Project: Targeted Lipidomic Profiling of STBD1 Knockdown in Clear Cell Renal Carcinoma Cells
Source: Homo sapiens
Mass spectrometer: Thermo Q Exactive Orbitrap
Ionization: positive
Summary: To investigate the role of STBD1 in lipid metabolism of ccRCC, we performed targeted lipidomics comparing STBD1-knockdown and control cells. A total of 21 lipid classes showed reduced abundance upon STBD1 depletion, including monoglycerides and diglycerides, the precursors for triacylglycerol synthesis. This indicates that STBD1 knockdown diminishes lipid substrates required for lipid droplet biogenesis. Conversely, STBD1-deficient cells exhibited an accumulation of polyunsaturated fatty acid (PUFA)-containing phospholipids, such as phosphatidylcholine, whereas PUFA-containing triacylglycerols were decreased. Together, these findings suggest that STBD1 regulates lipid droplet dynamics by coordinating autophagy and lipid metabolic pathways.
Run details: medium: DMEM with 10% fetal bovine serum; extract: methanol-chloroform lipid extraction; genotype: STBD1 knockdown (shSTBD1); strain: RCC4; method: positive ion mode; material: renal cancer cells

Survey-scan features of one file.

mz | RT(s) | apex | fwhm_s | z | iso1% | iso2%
300.3258 | 104 | 1.0e5 | 8 | - | - | -
228.1957 | 104 | 8.7e4 | 27 | - | - | -
293.2949 | 104 | 6.6e4 | 8 | - | - | -
228.2320 | 104 | 6.0e4 | 26 | - | - | -
473.4680 | 104 | 6.0e4 | 11 | - | - | -
365.3552 | 104 | 5.4e4 | 10 | - | - | -
422.3603 | 105 | 7.2e5 | 11 | 1 | 28 | -
485.2899 | 105 | 1.8e5 | 10 | - | - | -
523.2463 | 105 | 1.1e5 | 10 | - | - | -
526.4316 | 107 | 6.1e5 | 13 | 1 | 31 | -
553.2563 | 107 | 4.3e5 | 14 | 1 | 40 | -
600.4681 | 107 | 2.3e5 | 10 | 1 | 29 | -
303.3086 | 107 | 1.9e5 | 10 | - | - | -
378.3343 | 107 | 1.6e5 | 11 | 1 | 27 | -
356.3750 | 107 | 1.6e5 | 9 | - | - | -
372.2891 | 107 | 5.8e4 | 8 | - | - | -
311.2214 | 107 | 5.4e4 | 27 | - | - | -
685.2026 | 107 | 3.5e4 | 17 | - | - | -
518.3221 | 109 | 4.2e5 | 9 | 1 | 33 | -
569.2304 | 109 | 2.3e5 | 13 | 1 | 32 | -
556.4422 | 109 | 2.3e5 | 11 | 1 | 31 | -
256.1189 | 109 | 1.1e5 | 5 | - | - | -
314.3415 | 109 | 9.1e4 | 11 | - | - | -
631.6115 | 109 | 7.6e4 | 13 | 1 | 55 | -
339.3450 | 109 | 6.5e4 | 24 | - | - | -
314.2688 | 109 | 5.8e4 | 48 | - | - | -
208.1331 | 109 | 4.2e4 | 25 | - | - | -
295.1174 | 109 | 3.4e4 | 9 | - | - | -
397.2009 | 110 | 7.1e5 | 11 | 1 | 28 | -
590.3491 | 110 | 6.0e5 | 11 | 1 | 49 | -
316.3090 | 110 | 4.7e5 | 13 | 2 | 41 | -
482.4053 | 110 | 4.7e5 | 14 | 1 | 29 | -
562.3166 | 110 | 3.2e5 | 11 | 1 | 43 | -
512.4160 | 110 | 2.8e5 | 13 | 1 | 31 | -
263.1276 | 110 | 2.3e5 | 11 | - | - | -
867.5990 | 110 | 2.2e5 | 8 | - | - | -
529.3667 | 110 | 1.7e5 | 8 | - | - | -
454.2930 | 110 | 1.4e5 | 11 | - | - | -
533.4899 | 110 | 9.2e4 | 9 | - | - | -
356.9074 | 110 | 8.5e4 | 8 | - | - | -
400.3576 | 110 | 7.0e4 | 13 | - | - | -
356.3163 | 110 | 5.6e4 | 9 | - | - | -
502.2904 | 110 | 5.3e4 | 16 | - | - | -
816.5773 | 110 | 4.4e4 | 6 | - | - | -
240.2681 | 110 | 3.2e4 | 16 | - | - | -
604.3635 | 112 | 7.1e5 | 11 | 1 | 35 | 13
1079.7743 | 112 | 6.0e5 | 6 | 1 | 44 | 27
550.3751 | 112 | 5.9e5 | 9 | - | - | -
575.3118 | 112 | 4.4e5 | 13 | 1 | 28 | -
544.3372 | 112 | 3.7e5 | 11 | 1 | 36 | -
576.3339 | 112 | 3.7e5 | 11 | 1 | 49 | -
438.3790 | 112 | 2.8e5 | 16 | 1 | 32 | -
411.1801 | 112 | 2.5e5 | 11 | - | - | -
468.3899 | 112 | 2.3e5 | 11 | - | - | -
307.1174 | 112 | 1.7e5 | 11 | - | - | -
609.3403 | 112 | 1.5e5 | 9 | - | - | -
671.3394 | 112 | 1.3e5 | 11 | - | - | -
527.3871 | 112 | 1.2e5 | 9 | - | - | -
550.3511 | 112 | 1.2e5 | 9 | - | - | -
566.3490 | 112 | 1.0e5 | 9 | - | - | -
687.3561 | 112 | 9.7e4 | 11 | - | - | -
235.1479 | 112 | 8.5e4 | 8 | - | - | -
601.3346 | 112 | 6.8e4 | 10 | - | - | -
635.3352 | 112 | 5.7e4 | 9 | - | - | -
326.3415 | 112 | 4.6e4 | 6 | - | - | -
409.2910 | 112 | 4.6e4 | 9 | - | - | -
492.3079 | 112 | 3.7e4 | 6 | - | - | -
628.4998 | 112 | 3.7e4 | 27 | - | - | -
281.2473 | 112 | 3.5e4 | 13 | - | - | -
480.3087 | 113 | 5.3e5 | 14 | 1 | 27 | -
589.3276 | 113 | 4.4e5 | 13 | 1 | 25 | -
270.3153 | 113 | 4.4e5 | 9 | 1 | 17 | -
426.3575 | 113 | 4.2e5 | 11 | 1 | 29 | -
242.2841 | 113 | 3.7e5 | 8 | 1 | 15 | -
256.2997 | 113 | 3.6e5 | 10 | 1 | 12 | -
312.3260 | 113 | 3.5e5 | 19 | 1 | 32 | -
529.4329 | 113 | 1.9e5 | 9 | - | - | -
480.4639 | 113 | 1.9e5 | 13 | 1 | 43 | -
511.3888 | 113 | 1.3e5 | 9 | - | - | -
342.3364 | 113 | 1.1e5 | 8 | - | - | -
341.3049 | 113 | 1.0e5 | 18 | - | - | -
408.2875 | 113 | 9.4e4 | 11 | - | - | -
613.3522 | 113 | 8.7e4 | 11 | - | - | -
658.4059 | 113 | 6.9e4 | 9 | - | - | -
407.3337 | 113 | 5.8e4 | 19 | - | - | -
560.3114 | 113 | 5.7e4 | 9 | - | - | -
527.5355 | 113 | 5.0e4 | 8 | - | - | -
384.3347 | 113 | 3.3e4 | 30 | - | - | -
376.3186 | 115 | 4.0e5 | 13 | 1 | 35 | -
392.3133 | 115 | 3.8e5 | 13 | 1 | 24 | -
636.4239 | 115 | 1.9e5 | 14 | 1 | 30 | -
583.3247 | 115 | 1.8e5 | 11 | 1 | 34 | -
424.3632 | 115 | 1.5e5 | 9 | - | - | -
392.2928 | 115 | 8.0e4 | 13 | - | - | -
388.3783 | 115 | 6.0e4 | 9 | - | - | -
396.3587 | 115 | 5.8e4 | 11 | - | - | -
556.3407 | 115 | 5.0e4 | 8 | - | - | -
623.3170 | 115 | 5.0e4 | 8 | - | - | -
598.3870 | 115 | 4.9e4 | 11 | - | - | -
473.2651 | 115 | 3.9e4 | 18 | - | - | -
636.9809 | 115 | 3.6e4 | 9 | - | - | -
724.4105 | 116 | 6.0e5 | 11 | 1 | 56 | -
352.3209 | 116 | 4.6e5 | 11 | 1 | 23 | -
509.3345 | 116 | 2.4e5 | 13 | 1 | 31 | -
695.3587 | 116 | 2.3e5 | 6 | - | - | -
486.3464 | 116 | 2.0e5 | 9 | - | - | -
336.3259 | 116 | 1.8e5 | 16 | 1 | 38 | -
508.3038 | 116 | 1.5e5 | 11 | 1 | 31 | -
394.3528 | 116 | 1.2e5 | 13 | - | - | -
344.3158 | 116 | 1.0e5 | 9 | - | - | -
363.3103 | 116 | 1.0e5 | 13 | - | - | -
296.3312 | 116 | 9.1e4 | 11 | - | - | -
469.3420 | 116 | 9.0e4 | 8 | - | - | -
498.3706 | 116 | 8.0e4 | 6 | - | - | -
496.4211 | 116 | 6.8e4 | 35 | - | - | -
540.4474 | 116 | 6.7e4 | 16 | - | - | -
584.4734 | 116 | 6.1e4 | 24 | - | - | -
703.5391 | 116 | 5.3e4 | 11 | - | - | -
385.2932 | 116 | 4.9e4 | 8 | - | - | -
340.3573 | 116 | 3.8e4 | 13 | - | - | -
348.2880 | 116 | 3.3e4 | 6 | - | - | -
681.3431 | 118 | 6.3e5 | 11 | - | - | -
668.3479 | 118 | 4.6e5 | 11 | 1 | 40 | -
374.3030 | 118 | 4.5e5 | 11 | 1 | 23 | -
696.3798 | 118 | 4.3e5 | 11 | 1 | 29 | -
700.3142 | 118 | 2.5e5 | 10 | 1 | 38 | 10
531.3159 | 118 | 1.9e5 | 11 | - | - | -
710.3949 | 118 | 1.7e5 | 11 | 1 | 40 | -
344.3523 | 118 | 1.7e5 | 10 | 1 | 18 | -
526.3146 | 118 | 1.5e5 | 10 | 1 | 34 | -
372.3473 | 118 | 1.4e5 | 13 | 1 | 25 | -
697.3606 | 118 | 1.2e5 | 13 | 1 | 50 | -
418.3679 | 118 | 9.4e4 | 8 | 1 | 31 | -
370.3316 | 118 | 7.0e4 | 10 | - | - | -
368.3523 | 118 | 6.8e4 | 8 | - | - | -
380.3369 | 118 | 5.8e4 | 11 | - | - | -
333.2999 | 118 | 5.0e4 | 13 | - | - | -
680.3481 | 118 | 4.8e4 | 12 | - | - | -
434.3628 | 118 | 4.5e4 | 6 | - | - | -
599.3048 | 118 | 4.3e4 | 10 | - | - | -
667.2921 | 118 | 3.2e4 | 8 | - | - | -
675.2616 | 120 | 6.5e5 | 11 | 1 | 36 | 12
682.3653 | 120 | 2.6e5 | 11 | 1 | 44 | -
480.3451 | 120 | 1.7e5 | 11 | 1 | 31 | -
390.2765 | 120 | 5.7e4 | 13 | - | - | -
659.5137 | 120 | 3.4e4 | 11 | - | - | -
328.3574 | 120 | 3.2e4 | 10 | - | - | -
502.3745 | 121 | 1.2e5 | 10 | 1 | 34 | -
319.2843 | 121 | 7.7e4 | 8 | - | - | -
675.3890 | 121 | 6.4e4 | 10 | 1 | 36 | -
282.3154 | 121 | 3.8e4 | 10 | - | - | -
348.3262 | 123 | 2.9e5 | 12 | 1 | 27 | -
692.4165 | 123 | 1.4e5 | 13 | 1 | 46 | -
665.5011 | 123 | 4.0e4 | 15 | - | - | -
727.2749 | 123 | 4.0e4 | 10 | - | - | -
521.3858 | 123 | 3.1e4 | 12 | 2 | 49 | -
328.3211 | 125 | 5.0e5 | 8 | 1 | 22 | -
429.4419 | 125 | 5.2e4 | 12 | - | - | -
310.3104 | 125 | 4.8e4 | 7 | - | - | -
368.3891 | 125 | 4.3e4 | 10 | - | - | -
404.3159 | 125 | 3.8e4 | 10 | - | - | -
380.2775 | 125 | 3.2e4 | 20 | - | - | -
679.4186 | 125 | 3.2e4 | 10 | - | - | -
286.2742 | 125 | 3.2e4 | 10 | - | - | -
242.2478 | 125 | 3.1e4 | 13 | - | - | -
438.2985 | 126 | 7.7e5 | 12 | 1 | 24 | -
482.3612 | 126 | 5.4e5 | 12 | 1 | 27 | 5
510.3563 | 126 | 8.7e4 | 12 | 1 | 34 | -
506.3616 | 126 | 3.8e4 | 12 | - | - | -
504.3428 | 126 | 3.6e4 | 10 | - | - | -
473.4684 | 126 | 3.4e4 | 12 | - | - | -
477.3594 | 126 | 3.1e4 | 11 | - | - | -
327.3736 | 128 | 2.1e5 | 18 | 1 | 24 | -
460.2825 | 128 | 5.8e4 | 10 | - | - | -
482.2625 | 128 | 5.0e4 | 12 | - | - | -
892.6575 | 128 | 3.5e4 | 13 | - | - | -
270.2430 | 130 | 5.5e4 | 11 | - | - | -
556.3985 | 130 | 4.4e4 | 12 | 1 | 30 | -
270.3157 | 130 | 4.4e4 | 12 | - | - | -
284.2951 | 131 | 2.5e5 | 12 | 1 | 20 | -
553.2571 | 131 | 7.7e4 | 15 | - | - | -
490.4474 | 131 | 6.0e4 | 12 | 1 | 32 | -
740.3159 | 131 | 4.2e4 | 13 | 1 | 40 | -
385.2932 | 131 | 4.1e4 | 13 | - | - | -
508.3772 | 133 | 1.6e5 | 13 | 1 | 33 | -
440.3146 | 133 | 1.3e5 | 11 | 1 | 21 | -
464.3145 | 134 | 2.1e5 | 11 | 1 | 28 | -
351.3234 | 134 | 1.4e5 | 8 | - | - | -
446.4210 | 136 | 4.9e5 | 11 | 1 | 26 | 4
468.4034 | 136 | 1.4e5 | 10 | 1 | 33 | -
355.2833 | 136 | 6.7e4 | 13 | - | - | -
848.6319 | 136 | 5.8e4 | 13 | 1 | 32 | -
694.5219 | 136 | 5.2e4 | 23 | 2 | 68 | -
411.1716 | 136 | 3.2e4 | 11 | - | - | -
424.3764 | 138 | 3.9e5 | 10 | 1 | 29 | -
439.2135 | 138 | 1.6e5 | 51 | - | - | -
804.6053 | 138 | 7.1e4 | 13 | 1 | 48 | -
650.4400 | 138 | 4.8e4 | 15 | 1 | 40 | -
463.2227 | 138 | 3.8e4 | 10 | - | - | -
323.3422 | 139 | 3.0e5 | 11 | 1 | 23 | -
